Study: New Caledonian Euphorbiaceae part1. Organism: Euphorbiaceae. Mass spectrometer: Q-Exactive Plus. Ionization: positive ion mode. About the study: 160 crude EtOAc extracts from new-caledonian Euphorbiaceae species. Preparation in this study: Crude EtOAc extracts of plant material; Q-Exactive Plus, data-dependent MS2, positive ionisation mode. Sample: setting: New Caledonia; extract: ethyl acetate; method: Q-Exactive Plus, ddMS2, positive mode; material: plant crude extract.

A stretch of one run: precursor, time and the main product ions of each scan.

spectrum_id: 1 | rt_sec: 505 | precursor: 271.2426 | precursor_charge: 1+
mz|RelativeIntensity
81.0705|0.29
95.0861|0.34
107.0860|0.29
109.1017|0.47
149.1328|0.49
161.1328|0.31
163.1484|0.31
175.1484|0.32
215.1797|0.34
271.2425|1.00
$$$$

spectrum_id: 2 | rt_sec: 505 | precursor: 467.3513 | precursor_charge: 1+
mz|RelativeIntensity
57.0707|0.11
67.0550|0.11
69.0706|0.12
81.0704|0.22
83.0861|0.10
95.0861|0.24
109.1017|0.23
121.1017|0.11
217.1591|0.11
467.3518|1.00
$$$$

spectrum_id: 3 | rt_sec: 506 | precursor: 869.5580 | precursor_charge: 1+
mz|RelativeIntensity
64.0251|0.05
459.2179|0.12
460.2255|0.06
492.2522|0.03
519.2384|0.05
533.2559|0.98
534.2592|0.20
592.2692|0.26
593.2770|1.00
594.2802|0.19
$$$$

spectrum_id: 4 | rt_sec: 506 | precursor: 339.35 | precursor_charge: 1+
mz|RelativeIntensity
55.0553|0.35
57.0710|0.74
69.0710|1.00
71.0866|0.50
81.0709|0.48
83.0866|1.00
95.0866|0.46
97.1022|0.83
109.1022|0.34
135.1177|0.34
$$$$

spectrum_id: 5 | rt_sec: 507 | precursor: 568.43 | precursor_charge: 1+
mz|RelativeIntensity
81.0709|0.77
93.0710|0.60
95.0867|0.88
105.0709|0.61
107.0867|0.71
109.1022|0.78
119.0865|1.00
121.1022|0.74
133.1021|0.72
145.1021|0.68
$$$$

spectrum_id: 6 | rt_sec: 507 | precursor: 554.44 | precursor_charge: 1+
mz|RelativeIntensity
81.0706|0.69
95.0862|0.92
105.0704|0.62
107.0862|0.68
109.1017|0.64
119.0860|1.00
121.1017|0.72
123.1174|0.69
133.1017|0.62
145.1017|0.61
$$$$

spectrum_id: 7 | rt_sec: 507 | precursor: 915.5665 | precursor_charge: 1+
mz|RelativeIntensity
475.2133|0.10
535.2357|0.10
549.2531|0.41
577.2473|1.00
578.2505|0.22
608.2660|0.19
609.2730|0.42
636.2626|0.11
637.2681|0.51
638.2719|0.09
$$$$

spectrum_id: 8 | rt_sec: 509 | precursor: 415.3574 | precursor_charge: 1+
mz|RelativeIntensity
57.0706|0.54
69.0705|0.48
71.0861|0.50
81.0704|0.76
83.0860|0.49
95.0859|1.00
97.1015|0.54
109.1014|0.49
175.1118|0.59
397.3467|0.61
$$$$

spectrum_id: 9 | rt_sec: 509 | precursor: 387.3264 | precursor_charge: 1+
mz|RelativeIntensity
69.0706|0.11
81.0705|0.19
83.0861|0.10
95.0860|0.20
97.1017|0.10
109.1015|0.12
125.0599|0.60
139.0755|0.17
143.0704|0.10
387.3260|1.00
$$$$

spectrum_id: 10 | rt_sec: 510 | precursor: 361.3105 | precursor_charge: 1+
mz|RelativeIntensity
69.0705|0.13
79.0548|0.08
83.0861|0.10
97.0652|0.09
97.1016|0.07
125.0599|1.00
139.0754|0.17
143.0704|0.10
151.0754|0.12
361.3110|0.08
$$$$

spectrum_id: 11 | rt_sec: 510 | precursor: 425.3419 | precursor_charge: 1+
mz|RelativeIntensity
69.0705|0.50
81.0704|0.52
95.0859|1.00
107.0859|0.56
109.1015|0.78
121.1014|0.72
123.1170|0.56
133.1012|0.38
135.1169|0.40
137.1325|0.39
$$$$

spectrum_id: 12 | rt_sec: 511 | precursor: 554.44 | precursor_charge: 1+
mz|RelativeIntensity
69.0706|0.53
81.0705|0.77
95.0861|0.91
105.0703|0.56
107.0860|0.62
109.1016|0.62
119.0859|1.00
121.1015|0.75
123.1171|0.64
145.1015|0.67
$$$$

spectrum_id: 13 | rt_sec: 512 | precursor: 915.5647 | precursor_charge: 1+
mz|RelativeIntensity
475.2151|0.09
491.3528|0.33
535.2363|0.09
549.2530|0.48
577.2474|1.00
578.2510|0.19
608.2667|0.18
609.2738|0.42
636.2598|0.09
637.2686|0.41
$$$$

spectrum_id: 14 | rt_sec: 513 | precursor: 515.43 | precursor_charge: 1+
mz|RelativeIntensity
69.0710|0.24
81.0710|0.12
95.0867|0.20
109.1023|0.19
115.0764|0.28
217.1242|0.11
299.2027|0.15
419.3340|0.16
437.3448|1.00
438.3481|0.71
$$$$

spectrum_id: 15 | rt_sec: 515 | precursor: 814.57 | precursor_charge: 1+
mz|RelativeIntensity
435.2550|0.02
447.2175|0.05
461.2336|0.08
462.2377|0.06
507.2786|0.09
508.2794|0.04
534.2635|0.24
535.2708|1.00
536.2744|0.48
537.2778|0.05
$$$$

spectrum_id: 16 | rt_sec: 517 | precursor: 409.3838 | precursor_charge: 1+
mz|RelativeIntensity
81.0705|0.46
95.0860|1.00
107.0859|0.41
109.1016|0.92
121.1015|0.65
123.1171|0.51
135.1170|0.54
149.1327|0.61
163.1483|0.37
191.1796|0.47
$$$$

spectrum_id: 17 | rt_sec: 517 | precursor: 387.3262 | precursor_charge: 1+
mz|RelativeIntensity
67.0549|0.14
69.0705|0.13
81.0704|0.21
83.0861|0.12
95.0860|0.23
97.1015|0.11
109.1014|0.15
125.0599|0.88
139.0754|0.21
387.3259|1.00
$$$$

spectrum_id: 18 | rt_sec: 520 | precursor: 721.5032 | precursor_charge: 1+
mz|RelativeIntensity
64.0063|0.04
64.0101|0.07
95.0861|0.04
120.0185|0.04
133.0262|0.79
276.1335|1.00
277.1378|0.07
468.3578|0.09
703.4889|0.10
721.5021|0.37
$$$$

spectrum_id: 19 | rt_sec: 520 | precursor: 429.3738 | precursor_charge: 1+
mz|RelativeIntensity
57.0707|0.49
69.0706|0.40
71.0862|0.41
81.0705|0.38
83.0861|0.25
95.0861|0.58
109.1016|0.28
165.0913|1.00
175.1121|0.33
311.2950|0.50
$$$$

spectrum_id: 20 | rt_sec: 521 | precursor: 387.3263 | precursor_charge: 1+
mz|RelativeIntensity
67.0550|0.13
69.0706|0.14
81.0706|0.22
83.0862|0.12
95.0861|0.21
97.1017|0.10
109.1016|0.16
125.0601|0.79
139.0757|0.20
387.3265|1.00
$$$$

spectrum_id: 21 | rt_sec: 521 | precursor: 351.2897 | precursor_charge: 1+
mz|RelativeIntensity
69.0707|0.14
83.0862|0.14
95.0862|0.10
97.1017|0.12
125.0601|1.00
139.0756|0.16
143.0707|0.14
151.0757|0.43
333.2795|0.43
351.2908|0.15
$$$$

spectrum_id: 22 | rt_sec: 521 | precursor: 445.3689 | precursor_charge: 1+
mz|RelativeIntensity
57.0705|0.55
69.0704|0.81
71.0860|0.41
81.0702|0.43
83.0859|0.60
95.0858|0.47
97.1014|0.46
109.1012|0.28
139.0751|1.00
165.0907|0.29
$$$$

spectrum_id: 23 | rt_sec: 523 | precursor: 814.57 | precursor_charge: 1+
mz|RelativeIntensity
435.2524|0.03
447.2175|0.05
461.2337|0.07
462.2389|0.05
507.2770|0.09
508.2810|0.04
534.2627|0.25
535.2703|1.00
536.2738|0.46
537.2772|0.05
$$$$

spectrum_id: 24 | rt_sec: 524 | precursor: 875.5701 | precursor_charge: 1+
mz|RelativeIntensity
465.2295|0.09
479.2452|0.18
503.2453|0.36
521.2563|0.14
523.2358|0.13
537.2508|0.28
552.2742|0.20
553.2822|1.00
554.2858|0.17
565.2467|0.08
$$$$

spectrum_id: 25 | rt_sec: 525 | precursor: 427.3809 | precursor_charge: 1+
mz|RelativeIntensity
55.0554|0.43
63.9791|0.74
69.0711|0.69
81.0712|0.50
83.0868|1.00
95.0868|0.82
107.0869|0.44
109.1025|0.60
121.1024|0.53
165.0929|0.52
$$$$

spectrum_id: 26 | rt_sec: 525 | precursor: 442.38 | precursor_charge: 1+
mz|RelativeIntensity
55.0554|0.37
69.0711|0.40
81.0711|0.40
95.0868|1.00
97.1025|0.63
107.0868|0.50
109.1024|0.97
121.1024|0.69
123.1181|0.46
135.1181|0.44
$$$$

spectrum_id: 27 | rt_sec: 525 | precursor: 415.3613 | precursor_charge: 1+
mz|RelativeIntensity
57.0711|0.14
69.0712|0.08
71.0867|0.10
81.0711|0.08
83.0868|0.09
95.0868|0.11
151.0767|1.00
177.0926|0.24
191.1085|0.35
205.1241|0.12
$$$$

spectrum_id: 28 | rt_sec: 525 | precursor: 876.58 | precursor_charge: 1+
mz|RelativeIntensity
311.2970|0.16
479.2483|0.18
503.2486|0.30
504.2515|0.16
521.2595|0.11
537.2547|0.22
538.2573|0.13
552.2785|0.20
553.2858|1.00
554.2893|0.50
$$$$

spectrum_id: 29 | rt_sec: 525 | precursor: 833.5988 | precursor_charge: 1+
mz|RelativeIntensity
59.0615|0.03
81.0713|0.04
93.0713|0.03
95.0870|0.03
101.0720|0.05
311.2968|0.16
379.2487|0.14
477.3383|1.00
478.3417|0.16
833.5974|0.71
$$$$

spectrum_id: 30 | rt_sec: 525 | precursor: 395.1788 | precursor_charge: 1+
mz|RelativeIntensity
57.0712|0.05
69.0711|0.06
81.0710|0.04
95.0867|0.06
98.0977|1.00
109.1022|0.06
147.1181|0.04
182.1557|0.15
311.1201|0.53
312.1220|0.04
$$$$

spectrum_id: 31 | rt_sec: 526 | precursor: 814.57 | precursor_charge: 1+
mz|RelativeIntensity
435.2558|0.03
447.2177|0.05
461.2364|0.08
462.2390|0.06
507.2803|0.08
508.2830|0.04
534.2657|0.24
535.2727|1.00
536.2762|0.50
537.2795|0.04
$$$$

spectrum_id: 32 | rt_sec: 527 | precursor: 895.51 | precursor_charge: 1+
mz|RelativeIntensity
533.2567|0.43
575.2673|0.18
592.2720|0.16
593.2773|0.53
817.4715|1.00
818.4741|0.33
835.4824|0.50
836.4843|0.20
877.4916|0.43
895.5010|0.81
$$$$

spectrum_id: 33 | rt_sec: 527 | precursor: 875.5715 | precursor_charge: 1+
mz|RelativeIntensity
465.2283|0.07
479.2447|0.18
480.2497|0.08
503.2445|0.22
521.2545|0.11
523.2347|0.10
537.2499|0.18
552.2736|0.21
553.2811|1.00
554.2849|0.19
$$$$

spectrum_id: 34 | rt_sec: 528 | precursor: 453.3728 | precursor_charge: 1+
mz|RelativeIntensity
95.0860|0.25
109.1015|0.16
119.0858|0.15
121.1014|0.13
133.1013|0.16
147.1168|0.15
189.1639|0.42
191.1795|0.16
201.1638|0.14
203.1795|1.00
$$$$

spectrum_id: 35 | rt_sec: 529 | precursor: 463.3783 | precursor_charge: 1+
mz|RelativeIntensity
57.0706|0.44
69.0705|0.51
71.0861|0.35
83.0860|0.44
97.1016|0.29
137.0597|0.39
139.0753|0.47
177.0910|1.00
179.0703|0.25
445.3669|0.39
$$$$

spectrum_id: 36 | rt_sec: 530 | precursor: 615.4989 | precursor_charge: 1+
mz|RelativeIntensity
67.0548|0.73
69.0704|0.55
81.0703|0.98
93.0702|0.60
95.0858|1.00
107.0858|0.51
109.1014|0.48
119.0858|0.45
121.1013|0.53
135.1167|0.44
$$$$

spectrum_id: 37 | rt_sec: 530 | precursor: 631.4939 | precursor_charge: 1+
mz|RelativeIntensity
67.0548|0.48
69.0705|0.38
71.0861|0.43
81.0703|0.78
93.0702|0.58
95.0859|0.63
107.0857|0.41
121.1012|0.44
135.1168|0.56
179.1431|1.00
$$$$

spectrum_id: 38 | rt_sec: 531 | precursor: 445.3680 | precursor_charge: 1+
mz|RelativeIntensity
57.0706|0.32
69.0705|0.34
71.0861|0.24
83.0860|0.27
97.1016|0.19
137.0596|0.23
139.0753|0.29
165.0546|0.18
177.0909|1.00
179.0703|0.17
$$$$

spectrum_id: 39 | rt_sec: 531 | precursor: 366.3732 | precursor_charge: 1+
mz|RelativeIntensity
55.0550|0.38
57.0706|0.83
69.0705|0.95
71.0861|0.58
81.0703|0.45
83.0860|1.00
85.1017|0.40
95.0860|0.48
97.1015|0.86
121.1014|0.38
$$$$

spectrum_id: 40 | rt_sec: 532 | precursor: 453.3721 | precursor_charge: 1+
mz|RelativeIntensity
95.0858|0.27
109.1014|0.21
119.0856|0.19
121.1012|0.17
133.1010|0.20
147.1167|0.18
149.1328|0.15
189.1636|0.46
191.1796|0.16
203.1794|1.00
$$$$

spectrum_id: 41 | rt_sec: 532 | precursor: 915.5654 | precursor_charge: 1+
mz|RelativeIntensity
485.2339|0.26
503.2453|0.31
515.2447|0.32
531.2391|1.00
532.2423|0.22
549.2499|0.26
559.2338|0.49
576.2686|0.22
577.2802|0.22
591.2601|0.37
$$$$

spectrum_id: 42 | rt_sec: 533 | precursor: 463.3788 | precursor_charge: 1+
mz|RelativeIntensity
57.0706|0.37
69.0705|0.39
71.0862|0.25
83.0860|0.28
97.1016|0.23
137.0598|0.27
139.0754|0.45
151.0755|0.20
177.0910|1.00
445.3676|0.31
$$$$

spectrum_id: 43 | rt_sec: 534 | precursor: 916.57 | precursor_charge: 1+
mz|RelativeIntensity
485.2336|0.28
503.2446|0.29
515.2447|0.36
516.2482|0.18
531.2398|1.00
532.2430|0.54
549.2504|0.26
559.2344|0.53
560.2382|0.27
591.2601|0.30
$$$$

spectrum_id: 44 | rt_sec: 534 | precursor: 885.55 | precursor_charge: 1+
mz|RelativeIntensity
64.0069|0.05
474.2039|0.02
475.2087|0.04
519.2391|0.05
547.2336|1.00
548.2372|0.20
579.2595|0.04
606.2465|0.02
607.2546|0.20
608.2618|0.04
$$$$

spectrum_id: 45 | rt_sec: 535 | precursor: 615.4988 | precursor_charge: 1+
mz|RelativeIntensity
67.0550|0.65
81.0704|1.00
89.0603|0.83
93.0703|0.72
95.0861|0.86
121.1014|0.58
133.1014|0.57
135.1171|0.50
147.1169|0.54
259.2061|0.52
$$$$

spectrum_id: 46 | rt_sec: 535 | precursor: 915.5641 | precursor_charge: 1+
mz|RelativeIntensity
485.2331|0.25
503.2442|0.28
515.2445|0.33
531.2392|1.00
532.2429|0.19
549.2498|0.22
559.2338|0.52
560.2372|0.12
591.2601|0.29
637.2728|0.09
$$$$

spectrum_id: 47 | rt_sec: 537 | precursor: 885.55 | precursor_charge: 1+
mz|RelativeIntensity
69.0705|0.02
474.2058|0.02
475.2123|0.07
519.2396|0.05
547.2343|1.00
548.2372|0.20
579.2603|0.04
606.2465|0.02
607.2556|0.21
608.2557|0.04
$$$$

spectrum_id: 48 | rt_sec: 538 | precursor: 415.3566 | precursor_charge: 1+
mz|RelativeIntensity
69.0705|0.17
81.0704|0.22
83.0861|0.15
95.0859|0.24
97.1014|0.12
109.1015|0.17
125.0598|0.64
139.0753|0.19
151.0754|0.37
415.3573|1.00
$$$$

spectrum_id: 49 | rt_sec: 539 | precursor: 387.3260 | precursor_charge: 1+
mz|RelativeIntensity
67.0548|0.15
69.0706|0.15
81.0704|0.23
83.0860|0.14
95.0859|0.24
109.1014|0.16
125.0597|0.74
139.0754|0.17
151.0756|0.10
387.3256|1.00
$$$$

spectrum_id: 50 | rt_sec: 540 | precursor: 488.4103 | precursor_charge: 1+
mz|RelativeIntensity
57.0706|0.12
71.0861|0.11
85.1017|0.07
149.0961|0.07
165.0911|1.00
166.0944|0.05
177.0910|0.15
191.1070|0.06
205.1224|0.05
470.3987|0.04
$$$$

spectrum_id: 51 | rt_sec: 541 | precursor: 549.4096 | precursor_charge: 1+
mz|RelativeIntensity
81.0704|0.47
93.0703|0.68
95.0860|0.49
105.0702|0.62
107.0858|0.70
119.0858|1.00
121.1014|0.87
131.0856|0.53
133.1010|0.52
145.1012|0.69
$$$$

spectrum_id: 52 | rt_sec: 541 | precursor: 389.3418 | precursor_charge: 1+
mz|RelativeIntensity
69.0705|0.13
79.0547|0.09
81.0704|0.08
83.0861|0.10
97.0652|0.08
97.1016|0.10
125.0598|1.00
139.0753|0.19
143.0701|0.16
151.0753|0.12
$$$$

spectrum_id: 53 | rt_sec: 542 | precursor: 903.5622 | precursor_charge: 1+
mz|RelativeIntensity
494.2680|0.14
503.2459|0.29
507.2395|0.11
521.2548|0.24
535.2322|0.09
565.2435|0.32
566.2487|0.08
581.2756|1.00
582.2791|0.18
607.2546|0.08
$$$$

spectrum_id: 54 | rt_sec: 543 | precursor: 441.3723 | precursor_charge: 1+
mz|RelativeIntensity
55.0548|0.27
69.0703|0.31
81.0703|0.35
95.0858|0.71
97.1015|0.35
107.0857|0.47
109.1014|1.00
121.1012|0.65
123.1169|0.43
135.1166|0.29
$$$$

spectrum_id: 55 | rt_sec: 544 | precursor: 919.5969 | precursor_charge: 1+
mz|RelativeIntensity
521.2552|0.46
522.2616|0.47
523.2696|0.30
531.2414|0.17
537.2864|0.31
549.2500|1.00
550.2536|0.27
553.2812|0.60
581.2771|0.59
623.2868|0.27
$$$$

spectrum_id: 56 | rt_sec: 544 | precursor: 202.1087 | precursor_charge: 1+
mz|RelativeIntensity
79.0294|0.05
93.0451|0.05
119.0604|0.03
120.0557|0.18
134.0714|0.05
145.1010|0.03
161.0821|1.00
162.0869|0.06
179.0930|0.05
202.1083|0.13
$$$$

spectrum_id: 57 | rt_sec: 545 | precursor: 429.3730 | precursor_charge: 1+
mz|RelativeIntensity
57.0706|0.19
71.0861|0.14
85.1016|0.08
149.0959|0.11
163.1116|0.14
165.0910|1.00
166.0943|0.06
177.0910|0.13
191.1066|0.16
205.1224|0.13
$$$$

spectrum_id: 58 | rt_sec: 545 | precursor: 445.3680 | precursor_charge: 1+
mz|RelativeIntensity
57.0707|0.68
69.0705|1.00
71.0861|0.60
83.0860|0.83
95.0857|0.49
97.1012|0.49
151.0749|0.62
165.0909|0.99
179.0706|0.51
203.1067|0.55
$$$$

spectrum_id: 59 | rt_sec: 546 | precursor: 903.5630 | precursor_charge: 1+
mz|RelativeIntensity
494.2682|0.17
503.2450|0.33
504.2507|0.08
507.2395|0.12
521.2556|0.22
565.2435|0.33
566.2480|0.09
580.2672|0.09
581.2759|1.00
582.2800|0.20
$$$$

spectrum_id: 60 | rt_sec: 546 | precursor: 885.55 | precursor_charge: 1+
mz|RelativeIntensity
475.2109|0.09
501.2305|0.07
502.2385|0.09
503.2408|0.05
547.2338|1.00
548.2397|0.42
549.2517|0.06
606.2469|0.10
607.2551|0.50
608.2588|0.12
$$$$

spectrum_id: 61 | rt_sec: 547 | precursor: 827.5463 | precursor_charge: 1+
mz|RelativeIntensity
461.1978|0.06
475.2123|0.15
476.2169|0.08
493.2592|0.07
503.2450|0.06
521.2551|0.48
522.2579|0.09
548.2418|0.36
549.2496|1.00
550.2527|0.20
$$$$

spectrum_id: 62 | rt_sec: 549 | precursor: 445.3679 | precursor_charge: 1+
mz|RelativeIntensity
57.0705|0.64
69.0704|0.92
71.0861|0.50
83.0859|0.59
97.1014|0.48
139.0751|0.48
151.0752|0.72
165.0908|1.00
197.0442|0.52
203.1063|0.51
$$$$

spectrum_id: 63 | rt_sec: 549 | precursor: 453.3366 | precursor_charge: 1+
mz|RelativeIntensity
63.9868|0.11
95.0858|0.10
99.0442|0.11
119.0855|0.10
199.1478|0.20
213.1638|0.18
217.1584|1.00
218.1618|0.10
231.1741|0.22
453.3358|0.64
$$$$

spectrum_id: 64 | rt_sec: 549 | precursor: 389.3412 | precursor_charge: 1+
mz|RelativeIntensity
57.0705|0.08
69.0704|0.12
83.0859|0.10
95.0857|0.08
97.0650|0.09
125.0597|1.00
139.0752|0.19
143.0702|0.14
151.0753|0.11
389.3399|0.08
$$$$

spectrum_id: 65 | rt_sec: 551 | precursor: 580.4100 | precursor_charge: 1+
mz|RelativeIntensity
165.0911|0.04
167.0703|0.17
203.1056|0.05
297.1122|0.29
298.1183|0.05
299.1279|0.05
301.1072|0.05
549.3944|0.07
563.4098|1.00
564.4127|0.20
$$$$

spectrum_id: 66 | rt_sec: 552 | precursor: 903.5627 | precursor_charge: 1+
mz|RelativeIntensity
493.2629|0.19
503.2448|0.69
521.2549|0.40
537.2501|0.99
538.2570|1.00
539.2621|0.16
547.2346|0.23
565.2432|0.66
566.2460|0.15
581.2766|0.24
$$$$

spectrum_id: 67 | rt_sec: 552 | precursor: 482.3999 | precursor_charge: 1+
mz|RelativeIntensity
95.0861|0.15
107.0859|0.06
109.1015|0.13
121.1017|0.08
123.1173|0.07
135.1169|0.07
149.1324|0.06
229.1954|0.10
260.2375|0.06
482.3999|1.00
$$$$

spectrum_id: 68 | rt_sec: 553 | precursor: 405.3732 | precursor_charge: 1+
mz|RelativeIntensity
57.0706|0.28
71.0861|0.30
93.0702|0.60
95.0859|0.52
111.0807|0.41
139.0753|1.00
153.0910|0.46
167.1066|0.34
181.1222|0.31
405.3737|0.36
$$$$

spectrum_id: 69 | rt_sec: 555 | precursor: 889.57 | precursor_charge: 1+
mz|RelativeIntensity
486.2395|0.26
504.2474|0.35
516.2471|0.37
531.2392|0.57
532.2421|1.00
533.2462|0.34
550.2523|0.30
559.2336|0.26
560.2369|0.55
592.2628|0.32
$$$$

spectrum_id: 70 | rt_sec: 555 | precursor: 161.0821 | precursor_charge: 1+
mz|RelativeIntensity
68.0500|0.13
79.0296|0.24
80.0374|0.09
93.0451|0.27
105.0701|0.09
120.0557|0.63
121.0637|0.57
133.0634|0.07
134.0713|0.18
161.0822|1.00
$$$$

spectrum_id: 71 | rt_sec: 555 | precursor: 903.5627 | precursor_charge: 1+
mz|RelativeIntensity
493.2617|0.16
503.2443|0.68
504.2481|0.15
521.2551|0.41
537.2499|0.80
538.2570|1.00
539.2612|0.16
547.2339|0.20
565.2441|0.69
566.2476|0.17
$$$$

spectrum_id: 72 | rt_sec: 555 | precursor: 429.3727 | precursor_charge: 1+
mz|RelativeIntensity
57.0706|0.18
71.0861|0.14
85.1017|0.07
149.0960|0.10
163.1116|0.15
164.0831|0.09
165.0910|1.00
177.0910|0.13
191.1068|0.12
205.1223|0.12
$$$$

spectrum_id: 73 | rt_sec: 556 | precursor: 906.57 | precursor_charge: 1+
mz|RelativeIntensity
503.2440|0.21
504.2482|0.45
505.2512|0.39
522.2583|0.28
523.2623|0.27
538.2548|0.72
539.2590|1.00
540.2635|0.59
566.2480|0.43
567.2518|0.47
$$$$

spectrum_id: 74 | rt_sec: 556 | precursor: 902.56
mz|RelativeIntensity
465.2289|0.14
493.2612|0.19
503.2446|0.96
521.2554|0.48
537.2503|0.92
538.2579|1.00
547.2342|0.25
565.2446|0.86
581.2767|0.12
607.2554|0.14
$$$$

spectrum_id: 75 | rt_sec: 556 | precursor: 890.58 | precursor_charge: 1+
mz|RelativeIntensity
486.2378|0.32
504.2477|0.36
505.2527|0.30
516.2471|0.37
531.2398|0.29
532.2428|1.00
533.2459|0.93
560.2380|0.51
561.2405|0.50
593.2660|0.31
$$$$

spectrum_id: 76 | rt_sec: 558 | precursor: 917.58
mz|RelativeIntensity
475.2126|0.10
479.2470|0.09
519.2431|0.06
535.2335|0.14
537.2520|0.09
547.2338|0.06
551.2661|1.00
552.2731|0.46
553.2806|0.05
579.2618|0.06
$$$$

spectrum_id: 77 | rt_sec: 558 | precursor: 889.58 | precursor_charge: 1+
mz|RelativeIntensity
486.2397|0.22
504.2483|0.34
516.2480|0.34
531.2399|0.54
532.2429|1.00
533.2465|0.30
550.2535|0.28
559.2344|0.26
560.2376|0.52
592.2642|0.30
$$$$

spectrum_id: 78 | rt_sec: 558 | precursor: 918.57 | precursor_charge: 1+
mz|RelativeIntensity
475.2120|0.10
479.2475|0.10
519.2431|0.09
535.2338|0.15
536.2411|0.10
537.2508|0.15
547.2356|0.09
551.2664|1.00
552.2714|0.81
553.2776|0.20
$$$$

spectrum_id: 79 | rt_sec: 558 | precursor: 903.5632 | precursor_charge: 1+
mz|RelativeIntensity
493.2624|0.17
503.2446|0.74
504.2489|0.17
521.2553|0.41
537.2504|0.72
538.2575|1.00
539.2617|0.15
547.2348|0.22
565.2446|0.76
566.2482|0.18
$$$$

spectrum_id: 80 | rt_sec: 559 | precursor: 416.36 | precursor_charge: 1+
mz|RelativeIntensity
57.0706|0.06
71.0862|0.05
150.0676|0.36
151.0754|1.00
152.0797|0.09
163.0752|0.05
177.0910|0.13
191.1067|0.28
205.1224|0.04
416.3651|0.09
$$$$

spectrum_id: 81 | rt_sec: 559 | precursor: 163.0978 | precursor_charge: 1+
mz|RelativeIntensity
54.0346|0.82
80.0376|0.06
81.0453|0.61
95.0608|0.10
97.0764|0.06
121.0639|0.08
122.0716|1.00
136.0870|0.58
140.0820|0.06
163.0979|0.90
$$$$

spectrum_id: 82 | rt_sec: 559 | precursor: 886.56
mz|RelativeIntensity
475.2097|0.10
485.2334|0.23
503.2440|0.35
515.2440|0.33
521.2590|0.12
531.2389|1.00
549.2492|0.25
559.2335|0.53
591.2596|0.33
609.2701|0.13
$$$$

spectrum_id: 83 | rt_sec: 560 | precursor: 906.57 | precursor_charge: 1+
mz|RelativeIntensity
504.2470|0.49
505.2502|0.43
522.2574|0.31
523.2610|0.26
538.2542|0.65
539.2582|1.00
540.2628|0.59
566.2465|0.44
567.2518|0.57
627.2783|0.22
$$$$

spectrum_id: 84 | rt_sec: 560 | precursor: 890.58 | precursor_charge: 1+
mz|RelativeIntensity
504.2469|0.37
505.2514|0.31
516.2469|0.38
517.2502|0.31
531.2386|0.36
532.2418|1.00
533.2449|0.93
560.2366|0.51
561.2396|0.53
593.2654|0.32
$$$$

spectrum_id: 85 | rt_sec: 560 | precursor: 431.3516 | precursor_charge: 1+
mz|RelativeIntensity
57.0705|0.31
69.0704|0.16
71.0860|0.28
83.0860|0.14
85.1016|0.13
151.0752|0.34
165.0544|0.16
165.0909|0.19
167.0701|1.00
207.1013|0.13
$$$$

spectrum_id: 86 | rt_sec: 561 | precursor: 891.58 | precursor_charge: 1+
mz|RelativeIntensity
505.2505|0.36
517.2502|0.34
532.2421|0.66
533.2449|1.00
534.2482|0.70
551.2550|0.29
560.2365|0.31
561.2394|0.49
562.2424|0.43
593.2657|0.33
$$$$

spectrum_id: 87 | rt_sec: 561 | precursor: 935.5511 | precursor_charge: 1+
mz|RelativeIntensity
491.2043|0.45
492.2160|0.28
493.2202|0.25
501.2329|0.26
503.2517|0.33
519.2420|0.50
536.2440|0.24
551.2300|0.27
565.2458|1.00
623.2479|0.29
$$$$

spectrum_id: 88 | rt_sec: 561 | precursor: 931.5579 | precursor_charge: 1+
mz|RelativeIntensity
501.2306|0.26
503.2472|0.42
519.2411|0.14
531.2399|0.22
537.2526|0.14
547.2348|1.00
548.2391|0.24
575.2299|0.39
607.2557|0.38
635.2504|0.21
$$$$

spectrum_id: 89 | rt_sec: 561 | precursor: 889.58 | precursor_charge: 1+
mz|RelativeIntensity
486.2399|0.24
504.2487|0.34
516.2482|0.36
531.2401|0.52
532.2432|1.00
533.2463|0.34
550.2536|0.30
559.2347|0.30
560.2381|0.56
592.2640|0.31
$$$$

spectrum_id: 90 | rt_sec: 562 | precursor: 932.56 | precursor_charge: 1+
mz|RelativeIntensity
501.2300|0.26
503.2462|0.52
504.2500|0.26
531.2408|0.25
547.2347|1.00
548.2388|0.66
575.2297|0.36
576.2332|0.21
607.2565|0.36
608.2592|0.22
$$$$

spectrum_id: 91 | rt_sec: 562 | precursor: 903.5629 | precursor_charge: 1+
mz|RelativeIntensity
493.2649|0.16
503.2448|0.82
504.2500|0.20
521.2557|0.45
537.2507|0.73
538.2581|1.00
539.2631|0.19
547.2341|0.23
565.2456|0.87
566.2485|0.25
$$$$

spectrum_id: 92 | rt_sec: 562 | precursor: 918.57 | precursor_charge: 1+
mz|RelativeIntensity
479.2511|0.08
535.2347|0.10
537.2549|0.11
547.2357|0.13
551.2665|1.00
552.2713|0.80
553.2791|0.19
563.2305|0.08
579.2661|0.09
607.2563|0.10
$$$$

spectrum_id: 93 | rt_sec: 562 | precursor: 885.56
mz|RelativeIntensity
475.2098|0.12
501.2291|0.20
503.2449|0.77
521.2608|0.10
534.2267|0.12
547.2348|1.00
548.2417|0.13
549.2505|0.17
579.2610|0.31
607.2560|0.33
$$$$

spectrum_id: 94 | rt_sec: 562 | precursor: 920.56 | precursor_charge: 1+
mz|RelativeIntensity
268.1564|0.46
503.2489|0.61
547.2349|1.00
548.2400|0.67
552.2726|0.62
553.2752|0.86
563.2313|0.53
607.2563|0.62
613.2655|0.56
641.2613|0.59
$$$$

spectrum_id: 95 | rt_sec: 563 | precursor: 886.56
mz|RelativeIntensity
485.2343|0.22
503.2449|0.45
515.2451|0.32
521.2604|0.13
531.2400|1.00
547.2346|0.23
548.2407|0.13
549.2504|0.27
559.2347|0.51
591.2610|0.33
$$$$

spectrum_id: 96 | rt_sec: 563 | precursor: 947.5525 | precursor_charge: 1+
mz|RelativeIntensity
517.2264|0.86
519.2410|0.84
535.2402|0.72
536.2424|0.83
547.2374|0.74
563.2302|0.88
597.2345|1.00
613.2662|0.75
623.2510|0.97
641.2603|0.80
$$$$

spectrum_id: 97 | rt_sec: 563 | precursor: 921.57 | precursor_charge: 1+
mz|RelativeIntensity
268.1555|0.55
503.2482|0.50
504.2512|0.56
547.2335|0.64
548.2388|1.00
549.2465|0.53
564.2341|0.62
608.2596|0.56
614.2703|0.70
642.2638|0.65
$$$$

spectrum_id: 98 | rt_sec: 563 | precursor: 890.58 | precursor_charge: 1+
mz|RelativeIntensity
504.2481|0.36
516.2477|0.37
517.2516|0.35
531.2402|0.35
532.2430|1.00
533.2461|0.92
550.2525|0.30
560.2379|0.51
561.2408|0.51
593.2673|0.33
$$$$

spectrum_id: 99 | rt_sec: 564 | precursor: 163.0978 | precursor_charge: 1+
mz|RelativeIntensity
54.0346|0.99
80.0376|0.06
81.0453|0.65
95.0609|0.10
97.0764|0.06
121.0640|0.10
122.0716|1.00
136.0871|0.57
140.0817|0.06
163.0979|0.89
$$$$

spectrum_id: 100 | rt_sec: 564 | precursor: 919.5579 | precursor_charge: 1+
mz|RelativeIntensity
267.1496|0.30
503.2495|0.33
547.2357|0.62
551.2681|0.52
552.2710|1.00
553.2783|0.51
563.2304|0.33
607.2571|0.52
613.2677|0.43
641.2625|0.48
$$$$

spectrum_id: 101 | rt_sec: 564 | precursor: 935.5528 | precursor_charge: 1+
mz|RelativeIntensity
491.2032|0.38
492.2173|0.26
501.2314|0.26
503.2526|0.33
519.2424|0.56
551.2286|0.24
563.2316|0.27
564.2377|0.26
565.2459|1.00
623.2507|0.29
$$$$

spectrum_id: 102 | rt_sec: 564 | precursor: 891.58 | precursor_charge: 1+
mz|RelativeIntensity
505.2516|0.32
517.2508|0.32
532.2430|0.65
533.2462|1.00
534.2493|0.66
551.2565|0.31
560.2374|0.30
561.2410|0.51
562.2437|0.38
593.2673|0.30
$$$$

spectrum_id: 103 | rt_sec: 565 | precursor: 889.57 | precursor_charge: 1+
mz|RelativeIntensity
486.2402|0.25
504.2485|0.34
516.2482|0.35
531.2401|0.57
532.2430|1.00
533.2462|0.29
550.2538|0.27
559.2347|0.28
560.2380|0.52
592.2644|0.31
$$$$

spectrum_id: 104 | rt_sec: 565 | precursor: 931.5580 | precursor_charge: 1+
mz|RelativeIntensity
501.2304|0.24
503.2466|0.45
519.2417|0.18
531.2405|0.26
537.2529|0.17
547.2349|1.00
548.2390|0.26
575.2296|0.42
607.2559|0.42
635.2503|0.23
$$$$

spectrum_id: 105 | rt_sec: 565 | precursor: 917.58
mz|RelativeIntensity
479.2472|0.10
535.2333|0.06
537.2561|0.07
547.2362|0.06
550.2589|0.05
551.2661|1.00
552.2725|0.49
553.2776|0.06
579.2649|0.06
639.2454|0.06
$$$$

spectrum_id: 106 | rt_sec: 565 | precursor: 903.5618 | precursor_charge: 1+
mz|RelativeIntensity
503.2456|0.84
504.2518|0.23
519.2415|0.18
521.2570|0.41
537.2512|0.76
538.2576|1.00
547.2347|0.30
565.2451|0.95
566.2492|0.32
607.2560|0.18
$$$$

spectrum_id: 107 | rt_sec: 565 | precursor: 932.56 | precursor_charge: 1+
mz|RelativeIntensity
501.2303|0.24
503.2477|0.40
504.2500|0.22
531.2402|0.21
547.2347|1.00
548.2385|0.55
575.2292|0.38
576.2321|0.18
607.2560|0.36
608.2598|0.21
$$$$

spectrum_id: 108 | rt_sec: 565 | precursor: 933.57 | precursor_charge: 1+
mz|RelativeIntensity
502.2373|0.28
503.2499|0.33
504.2516|0.38
532.2434|0.26
547.2354|0.62
548.2387|1.00
549.2432|0.34
576.2324|0.39
607.2532|0.25
608.2590|0.38
$$$$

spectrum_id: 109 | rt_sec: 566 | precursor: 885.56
mz|RelativeIntensity
475.2093|0.12
501.2290|0.21
503.2448|0.74
521.2603|0.10
534.2267|0.12
547.2347|1.00
548.2418|0.14
549.2504|0.16
579.2609|0.29
607.2559|0.33
$$$$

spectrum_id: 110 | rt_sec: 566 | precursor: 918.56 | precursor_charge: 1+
mz|RelativeIntensity
503.2491|0.13
535.2366|0.10
547.2352|0.23
551.2665|1.00
552.2719|0.84
553.2783|0.21
563.2289|0.13
579.2630|0.13
607.2566|0.19
641.2603|0.11
$$$$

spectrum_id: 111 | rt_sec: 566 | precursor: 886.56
mz|RelativeIntensity
485.2341|0.23
503.2448|0.43
515.2449|0.33
521.2604|0.12
531.2398|1.00
547.2341|0.18
549.2501|0.26
559.2344|0.54
591.2607|0.35
609.2711|0.14
$$$$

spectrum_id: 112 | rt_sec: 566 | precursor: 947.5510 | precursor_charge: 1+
mz|RelativeIntensity
517.2277|0.63
519.2397|0.76
536.2459|0.63
547.2401|0.51
563.2317|0.92
591.2238|0.55
597.2345|1.00
613.2690|0.53
623.2470|0.56
641.2615|0.72
$$$$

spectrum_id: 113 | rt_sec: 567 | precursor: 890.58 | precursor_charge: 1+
mz|RelativeIntensity
504.2481|0.39
516.2475|0.38
517.2513|0.35
531.2396|0.36
532.2429|1.00
533.2458|0.98
550.2527|0.33
560.2375|0.53
561.2407|0.56
593.2663|0.35
$$$$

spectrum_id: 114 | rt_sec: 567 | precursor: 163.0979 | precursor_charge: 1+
mz|RelativeIntensity
54.0346|0.81
80.0376|0.07
81.0453|0.57
95.0609|0.13
97.0765|0.06
121.0640|0.08
122.0716|1.00
136.0871|0.58
140.0820|0.05
163.0979|0.97
$$$$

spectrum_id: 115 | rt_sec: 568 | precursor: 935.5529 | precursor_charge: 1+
mz|RelativeIntensity
491.2035|0.46
492.2134|0.23
493.2285|0.25
501.2350|0.26
519.2436|0.64
551.2314|0.30
563.2313|0.30
564.2375|0.24
565.2478|1.00
623.2529|0.42
$$$$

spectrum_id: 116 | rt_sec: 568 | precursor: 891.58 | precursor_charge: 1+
mz|RelativeIntensity
505.2536|0.33
516.2487|0.30
517.2528|0.34
532.2452|0.65
533.2478|1.00
534.2510|0.70
551.2582|0.30
560.2397|0.31
561.2428|0.54
562.2460|0.37
$$$$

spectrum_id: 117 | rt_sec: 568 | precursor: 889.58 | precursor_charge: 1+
mz|RelativeIntensity
504.2491|0.35
515.2452|0.24
516.2489|0.34
531.2408|0.59
532.2440|1.00
533.2470|0.30
550.2549|0.27
559.2356|0.28
560.2387|0.54
592.2651|0.30
$$$$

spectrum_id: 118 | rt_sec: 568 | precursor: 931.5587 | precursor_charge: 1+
mz|RelativeIntensity
501.2314|0.25
503.2491|0.32
531.2416|0.28
547.2357|1.00
548.2398|0.22
557.2198|0.17
565.2487|0.17
575.2302|0.44
607.2568|0.43
635.2516|0.26
$$$$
